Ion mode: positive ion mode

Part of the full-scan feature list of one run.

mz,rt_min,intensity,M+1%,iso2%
634.545,3.80,1.5e1,-,-
607.598,3.81,6.2e1,-,-
597.148,3.81,5.7e1,-,-
680.067,3.81,5.6e1,-,-
406.159,3.81,5.1e1,-,-
586.166,3.81,1.7e1,-,-
683.069,3.81,2.1e1,-,-
338.545,3.82,2.7e1,-,-
177.052,3.82,1.1e1,-,-
143.959,3.82,8.1e0,-,-
207.065,3.83,1.4e1,-,-
406.166,3.84,4.6e1,-,-
154.992,3.84,1.3e1,-,-
158.002,3.85,2.1e1,-,-
595.162,3.85,1.8e1,-,-
102.093,3.85,1.7e1,-,-
680.074,3.86,3.4e1,-,-
1199.199,3.87,2.7e1,-,-
604.128,3.87,1.6e1,-,-
111.987,3.87,9.1e0,-,-
112.015,3.87,9.1e0,-,-
1145.292,3.88,3.5e1,-,-
341.135,3.88,2.1e1,-,-
1200.235,3.88,1.3e1,-,-
568.156,3.90,4.7e1,-,-
708.084,3.90,1.1e1,-,-
186.962,3.91,2.4e1,-,-
463.201,3.91,8.1e0,-,-
745.341,3.91,8.1e0,-,-
723.094,3.92,5.4e1,-,-
169.048,3.92,1.4e1,-,-
112.959,3.92,7.1e0,-,-
633.137,3.92,6.3e1,-,-
627.144,3.92,3.2e1,-,-
447.095,3.93,2.7e1,-,-
649.103,3.93,1.8e1,-,-
611.716,3.93,1.3e1,-,-
773.211,3.93,1.0e1,-,-
515.133,3.95,5.1e1,-,-
143.958,3.95,8.1e0,-,-
